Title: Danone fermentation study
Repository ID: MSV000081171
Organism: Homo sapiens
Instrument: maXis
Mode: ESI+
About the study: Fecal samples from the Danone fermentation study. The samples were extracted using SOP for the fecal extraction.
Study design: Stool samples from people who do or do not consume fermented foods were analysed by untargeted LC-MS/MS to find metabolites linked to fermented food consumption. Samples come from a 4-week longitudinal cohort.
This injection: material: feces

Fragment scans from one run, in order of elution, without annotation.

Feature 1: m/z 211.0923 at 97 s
mz 97.9923 intens 5
mz 105.0321 intens 82
mz 106.0361 intens 7
mz 125.0940 intens 11
mz 147.0794 intens 9
mz 149.0573 intens 100
mz 150.0606 intens 24
mz 160.9966 intens 9
mz 170.0351 intens 7
mz 183.0176 intens 6
mz 194.1230 intens 6

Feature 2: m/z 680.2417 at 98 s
mz 101.0584 intens 3
mz 240.9893 intens 2
mz 292.0722 intens 2
mz 337.0686 intens 3
mz 337.1031 intens 61
mz 338.1062 intens 10
mz 339.1011 intens 2
mz 361.0025 intens 3
mz 362.9569 intens 3
mz 365.1355 intens 100
mz 366.1392 intens 26
mz 399.1043 intens 2
mz 415.9877 intens 3
mz 458.4789 intens 3
mz 468.3790 intens 2
mz 479.0079 intens 3
mz 492.4833 intens 2
mz 501.0197 intens 3
mz 532.6379 intens 2
mz 554.0522 intens 3
mz 555.8904 intens 2
mz 577.3546 intens 2
mz 587.0032 intens 2

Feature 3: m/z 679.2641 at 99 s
mz 277.0156 intens 2
mz 337.0591 intens 3
mz 337.1048 intens 63
mz 338.1081 intens 8
mz 339.1147 intens 2
mz 364.2705 intens 2
mz 365.1367 intens 100
mz 365.3815 intens 3
mz 366.1394 intens 18
mz 367.1397 intens 6
mz 441.8766 intens 2
mz 471.0625 intens 2
mz 494.0372 intens 2
mz 499.4846 intens 2
mz 513.0076 intens 2

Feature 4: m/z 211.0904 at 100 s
mz 78.0386 intens 6
mz 84.9586 intens 5
mz 105.0314 intens 45
mz 109.0266 intens 4
mz 124.9719 intens 5
mz 125.9892 intens 4
mz 129.0528 intens 4
mz 135.1160 intens 6
mz 149.0575 intens 100
mz 150.0608 intens 23
mz 157.0276 intens 4
mz 181.0304 intens 5
mz 198.0653 intens 4
mz 211.0906 intens 4

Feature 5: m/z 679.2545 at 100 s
mz 86.0973 intens 3
mz 327.0513 intens 2
mz 337.1032 intens 46
mz 338.1057 intens 11
mz 365.0708 intens 2
mz 365.1363 intens 100
mz 366.1395 intens 27
mz 561.9438 intens 2

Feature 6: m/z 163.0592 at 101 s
mz 105.0162 intens 21
mz 105.0327 intens 100
mz 118.0924 intens 30
mz 128.0591 intens 20
mz 139.0307 intens 25
mz 139.0464 intens 30
mz 140.0389 intens 22
mz 141.9768 intens 17
mz 149.0407 intens 24

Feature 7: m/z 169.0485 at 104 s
mz 81.0315 intens 3
mz 99.0749 intens 4
mz 109.0298 intens 12
mz 111.0038 intens 5
mz 123.0783 intens 4
mz 125.0632 intens 3
mz 126.0286 intens 21
mz 135.0795 intens 3
mz 139.0558 intens 4
mz 141.0535 intens 19
mz 142.0528 intens 4
mz 147.0231 intens 4
mz 154.0294 intens 3
mz 160.0526 intens 6
mz 166.0781 intens 5
mz 169.0468 intens 100

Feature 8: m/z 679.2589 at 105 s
mz 207.0027 intens 3
mz 215.0218 intens 2
mz 243.0985 intens 3
mz 291.0987 intens 4
mz 306.8560 intens 2
mz 337.0629 intens 7
mz 337.1034 intens 67
mz 338.1069 intens 8
mz 339.1109 intens 4
mz 339.1837 intens 3
mz 365.0687 intens 6
mz 365.1352 intens 100
mz 366.0775 intens 2
mz 366.1397 intens 17
mz 366.3935 intens 2
mz 428.9265 intens 2
mz 443.5014 intens 2
mz 448.9785 intens 2
mz 454.8142 intens 2
mz 480.7750 intens 3
mz 485.0851 intens 4
mz 528.4897 intens 3
mz 547.1226 intens 2
mz 576.0639 intens 4

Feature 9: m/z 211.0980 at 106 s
mz 79.9576 intens 5
mz 98.0293 intens 4
mz 99.0433 intens 4
mz 105.0323 intens 31
mz 107.0833 intens 3
mz 107.9264 intens 6
mz 116.9303 intens 3
mz 119.0451 intens 5
mz 140.0450 intens 5
mz 148.0894 intens 7
mz 149.0587 intens 100
mz 150.0623 intens 14
mz 151.0784 intens 7
mz 166.1090 intens 4
mz 167.9480 intens 4
mz 170.9854 intens 4
mz 186.9655 intens 4
mz 193.1354 intens 6
mz 195.1020 intens 4
mz 207.1456 intens 5

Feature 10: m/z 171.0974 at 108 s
mz 83.0462 intens 5
mz 84.9593 intens 6
mz 88.0133 intens 6
mz 101.9410 intens 7
mz 107.0452 intens 4
mz 110.0299 intens 5
mz 113.0564 intens 5
mz 118.9961 intens 5
mz 126.9597 intens 7
mz 128.0491 intens 11
mz 130.0612 intens 7
mz 142.0547 intens 12
mz 143.0368 intens 5
mz 147.0322 intens 6
mz 150.0145 intens 13
mz 152.0638 intens 4
mz 153.0869 intens 11
mz 160.0722 intens 7
mz 161.0771 intens 9
mz 171.0983 intens 100

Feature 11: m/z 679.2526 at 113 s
mz 243.0949 intens 3
mz 285.0431 intens 3
mz 321.0976 intens 2
mz 337.1049 intens 62
mz 338.1112 intens 14
mz 350.4187 intens 2
mz 365.1361 intens 100
mz 365.7787 intens 3
mz 366.1383 intens 31
mz 391.0869 intens 3
mz 392.1009 intens 2
mz 501.1456 intens 3
mz 541.0112 intens 2
mz 554.8669 intens 2
mz 609.8087 intens 3
mz 623.2503 intens 2
mz 637.5887 intens 3

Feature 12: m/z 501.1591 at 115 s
mz 129.1054 intens 6
mz 145.0477 intens 5
mz 169.0467 intens 6
mz 172.0215 intens 5
mz 215.0208 intens 5
mz 255.1109 intens 5
mz 256.0517 intens 5
mz 267.0530 intens 6
mz 289.0458 intens 5
mz 317.0619 intens 5
mz 326.7716 intens 6
mz 333.0904 intens 4
mz 337.1046 intens 4
mz 343.0351 intens 11
mz 344.0302 intens 5
mz 347.0767 intens 9
mz 348.1010 intens 9
mz 351.0907 intens 9
mz 364.9683 intens 7
mz 366.1352 intens 7
mz 404.8781 intens 5
mz 409.8645 intens 5
mz 421.1612 intens 4
mz 440.9044 intens 5
mz 453.9182 intens 6
mz 455.2411 intens 5
mz 458.9188 intens 7
mz 470.6798 intens 9
mz 471.0897 intens 5
mz 471.1059 intens 6
mz 498.6577 intens 10
mz 499.1539 intens 5
mz 501.1607 intens 100

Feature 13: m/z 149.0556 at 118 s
mz 84.9577 intens 2
mz 105.0011 intens 3
mz 105.0313 intens 19
mz 106.0498 intens 1
mz 125.0471 intens 2
mz 130.9613 intens 1
mz 149.0594 intens 100

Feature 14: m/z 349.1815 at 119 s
mz 113.0578 intens 6
mz 115.0764 intens 7
mz 133.0856 intens 6
mz 139.0371 intens 9
mz 140.0662 intens 6
mz 143.1040 intens 5
mz 146.9980 intens 7
mz 153.0336 intens 4
mz 153.0551 intens 30
mz 153.9980 intens 6
mz 154.0621 intens 14
mz 155.0632 intens 6
mz 160.9904 intens 5
mz 163.0717 intens 5
mz 164.0338 intens 9
mz 185.0793 intens 100
mz 186.0839 intens 15
mz 197.0604 intens 5
mz 201.0977 intens 5
mz 205.0776 intens 7
mz 208.0146 intens 5
mz 215.0337 intens 5
mz 223.0885 intens 5
mz 233.0302 intens 6
mz 239.9899 intens 5
mz 240.8792 intens 6
mz 270.0834 intens 7
mz 273.0490 intens 6
mz 278.0364 intens 5
mz 287.0688 intens 6
mz 287.0927 intens 7
mz 295.9953 intens 5
mz 333.3036 intens 7
mz 344.9062 intens 5
mz 347.1656 intens 6
mz 349.1842 intens 94

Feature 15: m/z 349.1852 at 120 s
mz 93.0677 intens 4
mz 105.0289 intens 5
mz 149.0554 intens 7
mz 153.0560 intens 5
mz 154.0645 intens 4
mz 155.0328 intens 3
mz 162.0949 intens 4
mz 175.0300 intens 3
mz 181.0896 intens 4
mz 185.0813 intens 21
mz 188.1103 intens 2
mz 195.2030 intens 5
mz 197.0147 intens 3
mz 215.0166 intens 4
mz 216.0904 intens 3
mz 219.0869 intens 3
mz 221.0797 intens 3
mz 222.9465 intens 3
mz 225.1387 intens 3
mz 237.0615 intens 2
mz 251.0738 intens 3
mz 260.0247 intens 2
mz 272.9128 intens 3
mz 283.1497 intens 4
mz 285.0601 intens 3
mz 287.0905 intens 3
mz 299.1805 intens 3
mz 304.9866 intens 3
mz 315.1158 intens 3
mz 320.9750 intens 3
mz 329.0888 intens 3
mz 330.1847 intens 3
mz 331.1638 intens 3
mz 345.0216 intens 3
mz 347.1226 intens 4
mz 349.1830 intens 100

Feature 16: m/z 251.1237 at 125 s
mz 84.0780 intens 2
mz 103.0941 intens 2
mz 112.9237 intens 2
mz 123.1169 intens 2
mz 149.0943 intens 4
mz 150.9852 intens 3
mz 156.0410 intens 2
mz 159.0335 intens 4
mz 164.9624 intens 3
mz 167.9959 intens 3
mz 173.0401 intens 4
mz 181.0835 intens 3
mz 185.0862 intens 3
mz 195.0901 intens 3
mz 197.0092 intens 7
mz 203.0512 intens 3
mz 209.1186 intens 4
mz 213.0439 intens 3
mz 218.0129 intens 4
mz 221.1153 intens 2
mz 229.0761 intens 3
mz 233.1177 intens 2
mz 238.0809 intens 2
mz 238.1372 intens 3
mz 251.1257 intens 100

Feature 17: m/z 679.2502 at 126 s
mz 157.9052 intens 2
mz 267.0926 intens 2
mz 313.1977 intens 2
mz 337.0512 intens 3
mz 337.1032 intens 49
mz 338.1074 intens 9
mz 350.9467 intens 2
mz 364.0658 intens 2
mz 365.1357 intens 100
mz 366.1411 intens 22
mz 367.1364 intens 4
mz 387.0990 intens 2
mz 400.0309 intens 2
mz 427.9883 intens 2
mz 467.0979 intens 3
mz 569.9321 intens 2
mz 579.6276 intens 2
mz 597.9398 intens 2

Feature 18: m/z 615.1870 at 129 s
mz 121.0543 intens 4
mz 125.0971 intens 5
mz 149.0515 intens 5
mz 166.0566 intens 5
mz 179.0044 intens 4
mz 195.9860 intens 6
mz 197.0053 intens 4
mz 215.0235 intens 4
mz 268.0501 intens 4
mz 282.0780 intens 5
mz 287.1525 intens 4
mz 301.0669 intens 10
mz 313.1006 intens 6
mz 321.9490 intens 5
mz 325.9729 intens 5
mz 326.1571 intens 4
mz 337.0613 intens 10
mz 337.1046 intens 100
mz 338.0435 intens 7
mz 338.1101 intens 19
mz 374.0289 intens 7
mz 374.1848 intens 4
mz 381.0657 intens 4
mz 416.0897 intens 4
mz 418.0484 intens 4
mz 426.9970 intens 4
mz 430.0754 intens 4
mz 432.1644 intens 7
mz 435.8983 intens 4
mz 462.7977 intens 4
mz 465.0893 intens 4
mz 515.5810 intens 4
mz 526.5975 intens 4
mz 534.4506 intens 5
mz 547.9451 intens 4
mz 594.5073 intens 4

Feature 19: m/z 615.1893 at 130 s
mz 114.0998 intens 5
mz 196.9876 intens 5
mz 213.9860 intens 5
mz 215.0150 intens 5
mz 217.0165 intens 5
mz 232.0252 intens 6
mz 232.9695 intens 5
mz 242.9595 intens 5
mz 272.1333 intens 5
mz 285.0634 intens 5
mz 293.1552 intens 5
mz 301.0719 intens 13
mz 337.1068 intens 100
mz 338.0039 intens 5
mz 338.1049 intens 21
mz 339.1060 intens 8
mz 339.2209 intens 7
mz 353.1329 intens 6
mz 355.1878 intens 4
mz 370.9506 intens 5
mz 407.0474 intens 4
mz 408.1483 intens 5
mz 429.9615 intens 5
mz 441.4326 intens 6
mz 451.1156 intens 5
mz 452.0484 intens 5
mz 469.1068 intens 5
mz 476.9310 intens 4
mz 486.9985 intens 4
mz 490.1417 intens 6
mz 500.9877 intens 5
mz 518.0382 intens 4
mz 527.3544 intens 5
mz 539.2022 intens 5
mz 546.2751 intens 5
mz 549.3916 intens 5

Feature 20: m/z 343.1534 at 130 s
mz 89.0552 intens 2
mz 105.0315 intens 32
mz 106.0373 intens 2
mz 149.0582 intens 3
mz 163.0754 intens 100
mz 164.0760 intens 12
mz 165.0843 intens 2
mz 167.1129 intens 3
mz 179.0090 intens 3
mz 199.0570 intens 2
mz 217.0161 intens 2
mz 224.0794 intens 2
mz 243.0883 intens 2
mz 255.0242 intens 2
mz 272.1586 intens 2
mz 274.0330 intens 2
mz 277.0451 intens 2
mz 296.9675 intens 4
mz 326.8903 intens 2
mz 328.2002 intens 4

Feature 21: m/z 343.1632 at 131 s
mz 105.0322 intens 25
mz 135.1242 intens 3
mz 139.0770 intens 2
mz 163.0748 intens 100
mz 164.0773 intens 10
mz 201.1104 intens 2
mz 204.0998 intens 2
mz 215.0800 intens 2
mz 254.0349 intens 2
mz 277.0215 intens 2
mz 313.1803 intens 2
mz 327.2005 intens 3
mz 328.2097 intens 3

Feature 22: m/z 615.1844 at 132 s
mz 149.0566 intens 4
mz 178.0892 intens 3
mz 179.0020 intens 5
mz 182.0770 intens 3
mz 197.0095 intens 4
mz 200.0971 intens 3
mz 215.0592 intens 3
mz 239.0175 intens 3
mz 246.0797 intens 3
mz 282.1321 intens 3
mz 283.0262 intens 6
mz 283.2800 intens 3
mz 297.1268 intens 4
mz 298.1278 intens 3
mz 301.0210 intens 3
mz 301.0731 intens 15
mz 312.9699 intens 4
mz 318.1312 intens 4
mz 337.0495 intens 6
mz 337.1049 intens 100
mz 338.0470 intens 3
mz 338.1088 intens 30
mz 339.9380 intens 3
mz 341.0260 intens 3
mz 350.9962 intens 3
mz 387.2268 intens 4
mz 421.6843 intens 3
mz 437.2778 intens 4
mz 441.8074 intens 3
mz 444.1339 intens 3
mz 449.4802 intens 5
mz 455.2206 intens 4
mz 458.5528 intens 3
mz 519.2625 intens 3
mz 553.0701 intens 3
mz 596.1513 intens 4

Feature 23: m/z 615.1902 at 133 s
mz 181.0574 intens 2
mz 193.0283 intens 2
mz 239.0568 intens 3
mz 243.0473 intens 3
mz 301.0734 intens 11
mz 337.1047 intens 100
mz 338.1078 intens 19
mz 339.0839 intens 2
mz 343.0903 intens 3
mz 465.1054 intens 2
mz 490.0323 intens 2
mz 582.1201 intens 2

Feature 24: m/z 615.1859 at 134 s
mz 229.1013 intens 3
mz 301.0738 intens 13
mz 302.0729 intens 3
mz 337.1047 intens 100
mz 338.1078 intens 28
mz 339.1031 intens 3
mz 365.1348 intens 3

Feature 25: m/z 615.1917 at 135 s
mz 127.1104 intens 4
mz 149.0574 intens 3
mz 197.1229 intens 4
mz 207.0542 intens 3
mz 235.9787 intens 3
mz 240.9817 intens 3
mz 241.0761 intens 3
mz 265.0029 intens 3
mz 279.0887 intens 3
mz 297.1620 intens 3
mz 299.1212 intens 3
mz 301.0690 intens 14
mz 302.0740 intens 11
mz 323.0923 intens 3
mz 334.1106 intens 3
mz 337.1020 intens 100
mz 338.1069 intens 29
mz 339.1068 intens 3
mz 356.9737 intens 3
mz 357.2061 intens 4
mz 363.9640 intens 4
mz 369.1584 intens 3
mz 390.1434 intens 3
mz 398.1150 intens 3
mz 401.1474 intens 3
mz 405.0217 intens 4
mz 409.0322 intens 3
mz 420.9716 intens 3
mz 435.0982 intens 3
mz 444.9699 intens 3
mz 471.6862 intens 4
mz 482.0031 intens 3
mz 482.8935 intens 3
mz 518.0349 intens 4
mz 518.5333 intens 3
mz 612.8283 intens 4

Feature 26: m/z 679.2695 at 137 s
mz 104.1141 intens 2
mz 203.0752 intens 2
mz 219.1007 intens 2
mz 280.0609 intens 2
mz 337.1020 intens 43
mz 338.1077 intens 16
mz 339.1060 intens 3
mz 365.1349 intens 100
mz 366.1427 intens 12
mz 367.1396 intens 3
mz 435.1021 intens 2
mz 597.1211 intens 2
mz 637.5405 intens 2

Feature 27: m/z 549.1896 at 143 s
mz 85.0277 intens 2
mz 149.0598 intens 4
mz 169.0722 intens 3
mz 176.0685 intens 2
mz 212.9925 intens 4
mz 229.0352 intens 2
mz 229.1363 intens 2
mz 232.9250 intens 3
mz 233.0865 intens 10
mz 241.0768 intens 2
mz 248.0913 intens 4
mz 285.0020 intens 2
mz 307.1164 intens 3
mz 321.1228 intens 3
mz 327.0592 intens 3
mz 329.9155 intens 3
mz 337.1044 intens 100
mz 338.1061 intens 21
mz 339.1082 intens 6
mz 352.1179 intens 3
mz 352.9333 intens 2
mz 367.1283 intens 2
mz 387.1234 intens 3
mz 387.1500 intens 3
mz 389.1530 intens 2
mz 399.1966 intens 2
mz 403.0252 intens 2
mz 406.0561 intens 3
mz 427.4333 intens 4
mz 436.8441 intens 2
mz 470.9784 intens 2
mz 486.8294 intens 2
mz 502.7027 intens 2
mz 526.9955 intens 4
mz 530.9905 intens 2
mz 549.1927 intens 19

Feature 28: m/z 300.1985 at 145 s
mz 81.0649 intens 6
mz 84.0797 intens 9
mz 86.0577 intens 5
mz 102.0890 intens 39
mz 105.0364 intens 12
mz 108.0297 intens 10
mz 109.8545 intens 5
mz 123.1153 intens 24
mz 125.0616 intens 5
mz 147.0436 intens 5
mz 149.0573 intens 5
mz 159.0673 intens 17
mz 165.0516 intens 5
mz 175.0533 intens 6
mz 181.0870 intens 5
mz 192.9520 intens 6
mz 193.1361 intens 73
mz 199.0616 intens 5
mz 202.1071 intens 18
mz 203.1120 intens 8
mz 206.1465 intens 5
mz 216.1187 intens 21
mz 217.1231 intens 5
mz 224.0331 intens 5
mz 225.0652 intens 5
mz 231.0979 intens 5
mz 235.0099 intens 5
mz 238.9955 intens 6
mz 239.0764 intens 5
mz 248.1005 intens 5
mz 250.1468 intens 5
mz 255.0971 intens 6
mz 256.1240 intens 5
mz 257.0816 intens 6
mz 290.1121 intens 7
mz 300.2010 intens 100

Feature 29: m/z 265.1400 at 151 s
mz 81.0320 intens 7
mz 81.0686 intens 8
mz 85.0628 intens 9
mz 95.0570 intens 10
mz 99.0418 intens 6
mz 105.0326 intens 24
mz 125.1309 intens 6
mz 141.0615 intens 7
mz 144.0189 intens 7
mz 159.0782 intens 6
mz 160.9939 intens 7
mz 170.9861 intens 5
mz 177.8654 intens 6
mz 178.9995 intens 11
mz 180.1246 intens 6
mz 188.9156 intens 6
mz 195.0503 intens 8
mz 197.0118 intens 6
mz 203.0721 intens 17
mz 204.0561 intens 23
mz 207.0567 intens 8
mz 207.0987 intens 31
mz 208.0991 intens 6
mz 209.0863 intens 9
mz 209.1134 intens 6
mz 220.0788 intens 7
mz 220.1406 intens 7
mz 220.9065 intens 6
mz 221.1290 intens 6
mz 221.1703 intens 6
mz 239.0004 intens 9
mz 243.0870 intens 9
mz 249.0806 intens 7
mz 249.1136 intens 9
mz 256.0860 intens 7
mz 265.1380 intens 100

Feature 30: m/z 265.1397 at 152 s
mz 93.0232 intens 8
mz 102.0900 intens 8
mz 105.0426 intens 16
mz 106.0350 intens 7
mz 106.0701 intens 6
mz 135.0823 intens 8
mz 137.0054 intens 10
mz 144.0975 intens 6
mz 147.0795 intens 7
mz 148.0886 intens 6
mz 154.0436 intens 7
mz 158.0700 intens 8
mz 159.0734 intens 7
mz 164.9982 intens 7
mz 165.1331 intens 6
mz 168.1091 intens 8
mz 177.0330 intens 11
mz 177.1161 intens 8
mz 179.0045 intens 17
mz 184.8799 intens 11
mz 194.9958 intens 6
mz 195.0396 intens 5
mz 196.0545 intens 6
mz 197.0074 intens 17
mz 203.1478 intens 7
mz 204.0558 intens 7
mz 207.0997 intens 29
mz 215.0193 intens 6
mz 217.0836 intens 6
mz 240.9594 intens 8
mz 243.0268 intens 6
mz 244.0524 intens 7
mz 249.0400 intens 8
mz 249.1192 intens 12
mz 249.9826 intens 6
mz 265.1425 intens 100

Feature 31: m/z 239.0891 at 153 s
mz 117.0869 intens 2
mz 135.1173 intens 3
mz 145.0487 intens 5
mz 149.0643 intens 4
mz 163.0736 intens 3
mz 170.0569 intens 4
mz 182.1988 intens 7
mz 215.0172 intens 4
mz 216.0192 intens 3
mz 217.0773 intens 12
mz 221.1105 intens 3
mz 221.1657 intens 3
mz 228.0623 intens 4
mz 231.0318 intens 3
mz 233.0718 intens 6
mz 234.0860 intens 3
mz 239.0870 intens 100

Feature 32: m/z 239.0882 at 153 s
mz 110.0706 intens 3
mz 132.9581 intens 3
mz 135.0712 intens 2
mz 147.0487 intens 4
mz 150.0674 intens 4
mz 151.0656 intens 3
mz 152.1055 intens 3
mz 163.0748 intens 5
mz 170.9180 intens 5
mz 175.0803 intens 5
mz 177.0373 intens 4
mz 195.0967 intens 2
mz 198.0491 intens 3
mz 199.0643 intens 3
mz 206.0951 intens 3
mz 223.1301 intens 3
mz 226.9986 intens 3
mz 233.0668 intens 5
mz 235.0866 intens 4
mz 237.0859 intens 3
mz 239.0873 intens 100

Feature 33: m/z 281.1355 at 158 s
mz 83.0850 intens 4
mz 90.9755 intens 4
mz 105.0317 intens 6
mz 123.0392 intens 7
mz 133.0584 intens 6
mz 139.0386 intens 5
mz 147.0944 intens 9
mz 155.0335 intens 5
mz 159.0730 intens 4
mz 165.0830 intens 5
mz 167.1488 intens 4
mz 175.0797 intens 4
mz 177.0421 intens 6
mz 181.0596 intens 5
mz 182.0553 intens 9
mz 185.0511 intens 6
mz 190.0215 intens 5
mz 195.0628 intens 4
mz 195.0922 intens 4
mz 202.9346 intens 5
mz 207.1055 intens 5
mz 219.0681 intens 6
mz 223.1440 intens 6
mz 225.0858 intens 4
mz 225.1055 intens 7
mz 227.1344 intens 5
mz 240.9081 intens 4
mz 244.8952 intens 5
mz 251.1240 intens 13
mz 253.0778 intens 4
mz 256.0054 intens 5
mz 258.0824 intens 6
mz 258.1790 intens 4
mz 258.9112 intens 5
mz 268.0864 intens 5
mz 281.1358 intens 100

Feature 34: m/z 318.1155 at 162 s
mz 77.0338 intens 10
mz 95.0870 intens 8
mz 98.9725 intens 9
mz 105.0319 intens 25
mz 106.0356 intens 15
mz 128.0470 intens 8
mz 131.0791 intens 8
mz 147.0309 intens 7
mz 149.0588 intens 98
mz 150.0632 intens 100
mz 151.0665 intens 9
mz 153.0676 intens 10
mz 157.0572 intens 10
mz 167.0721 intens 7
mz 179.0034 intens 11
mz 187.0685 intens 14
mz 197.0085 intens 8
mz 200.9949 intens 8
mz 201.0253 intens 10
mz 201.0479 intens 18
mz 205.0433 intens 9
mz 207.1351 intens 8
mz 210.0391 intens 8
mz 212.0432 intens 8
mz 225.9936 intens 9
mz 242.0121 intens 7
mz 249.0592 intens 10
mz 249.1066 intens 12
mz 255.1346 intens 8
mz 256.0445 intens 7
mz 257.0832 intens 8
mz 278.8435 intens 12
mz 291.1348 intens 8
mz 293.0374 intens 8
mz 314.1000 intens 18
mz 316.1342 intens 9

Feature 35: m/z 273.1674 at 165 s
mz 86.0955 intens 8
mz 95.0570 intens 10
mz 99.0809 intens 11
mz 107.0865 intens 10
mz 113.0214 intens 7
mz 125.0935 intens 10
mz 127.0828 intens 10
mz 153.0641 intens 6
mz 174.0122 intens 11
mz 183.0266 intens 8
mz 189.0372 intens 7
mz 189.0835 intens 9
mz 190.0212 intens 15
mz 190.0985 intens 7
mz 193.1225 intens 8
mz 195.0495 intens 7
mz 197.0477 intens 6
mz 198.0139 intens 9
mz 206.0781 intens 12
mz 212.1296 intens 8
mz 217.0504 intens 6
mz 223.0596 intens 11
mz 225.9734 intens 8
mz 229.0418 intens 11
mz 232.0641 intens 10
mz 232.9395 intens 9
mz 238.1896 intens 12
mz 239.1258 intens 11
mz 246.0694 intens 9
mz 249.0493 intens 8
mz 255.0556 intens 9
mz 256.1534 intens 10
mz 260.1677 intens 8
mz 264.9128 intens 7
mz 268.0340 intens 7
mz 273.1682 intens 100

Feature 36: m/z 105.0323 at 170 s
mz 77.0364 intens 10
mz 94.0127 intens 3
mz 95.0490 intens 11
mz 96.0498 intens 5
mz 105.0326 intens 100

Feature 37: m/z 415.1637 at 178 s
mz 121.0595 intens 2
mz 149.0581 intens 4
mz 155.0602 intens 2
mz 171.0324 intens 4
mz 172.0344 intens 3
mz 175.1183 intens 2
mz 181.0475 intens 3
mz 183.0343 intens 6
mz 195.0290 intens 2
mz 198.0570 intens 2
mz 199.0619 intens 2
mz 201.0439 intens 3
mz 205.0876 intens 2
mz 207.0570 intens 2
mz 208.0566 intens 2
mz 209.0503 intens 7
mz 210.0512 intens 2
mz 217.0924 intens 2
mz 225.1124 intens 3
mz 227.0585 intens 27
mz 235.0821 intens 4
mz 245.0685 intens 85
mz 246.0757 intens 7
mz 248.0710 intens 2
mz 254.1390 intens 2
mz 261.0460 intens 3
mz 262.0251 intens 2
mz 263.0796 intens 92
mz 264.0830 intens 9
mz 265.0760 intens 3
mz 267.0697 intens 3
mz 281.0968 intens 6
mz 290.7153 intens 3
mz 328.0981 intens 2
mz 359.0146 intens 2
mz 415.1627 intens 100

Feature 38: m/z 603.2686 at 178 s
mz 209.0478 intens 3
mz 227.0588 intens 18
mz 245.0702 intens 33
mz 246.0718 intens 3
mz 263.0799 intens 28
mz 264.0831 intens 4
mz 281.0902 intens 2
mz 415.1644 intens 100
mz 416.1695 intens 18
mz 417.1684 intens 3
mz 433.1761 intens 6
mz 434.1668 intens 2

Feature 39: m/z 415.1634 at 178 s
mz 149.0585 intens 7
mz 153.0233 intens 4
mz 153.0510 intens 4
mz 163.0760 intens 5
mz 177.0061 intens 4
mz 178.0415 intens 4
mz 178.0814 intens 4
mz 197.0505 intens 6
mz 197.0788 intens 5
mz 208.0504 intens 4
mz 209.0206 intens 4
mz 209.0464 intens 14
mz 215.0549 intens 7
mz 217.0902 intens 4
mz 224.1260 intens 4
mz 227.0590 intens 21
mz 245.0681 intens 55
mz 246.0722 intens 8
mz 259.0645 intens 5
mz 263.0818 intens 42
mz 264.0784 intens 6
mz 288.2021 intens 5
mz 288.9883 intens 4
mz 290.1194 intens 4
mz 301.0883 intens 4
mz 323.1551 intens 4
mz 339.1035 intens 4
mz 340.1171 intens 5
mz 351.1000 intens 4
mz 368.9565 intens 4
mz 369.0966 intens 4
mz 370.1375 intens 5
mz 379.2200 intens 4
mz 387.1487 intens 4
mz 413.0597 intens 6
mz 415.1674 intens 100

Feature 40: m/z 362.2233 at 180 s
mz 78.0399 intens 7
mz 80.0556 intens 9
mz 87.0415 intens 16
mz 89.0581 intens 77
mz 102.0663 intens 16
mz 105.0299 intens 11
mz 107.0487 intens 9
mz 120.0776 intens 11
mz 133.0852 intens 67
mz 141.0872 intens 13
mz 145.0622 intens 7
mz 147.0393 intens 9
mz 155.0974 intens 13
mz 161.0605 intens 9
mz 163.0754 intens 100
mz 164.0788 intens 13
mz 177.0872 intens 7
mz 177.1154 intens 14
mz 178.1147 intens 10
mz 179.0703 intens 9
mz 185.0484 intens 7
mz 199.1249 intens 34
mz 222.1187 intens 7
mz 234.9906 intens 8
mz 254.1758 intens 8
mz 265.1603 intens 10
mz 268.0984 intens 16
mz 270.0698 intens 7
mz 276.8459 intens 9
mz 292.0454 intens 9
mz 304.1282 intens 10
mz 308.9599 intens 7
mz 325.1481 intens 9
mz 327.1915 intens 9
mz 336.1647 intens 8
mz 342.7011 intens 8
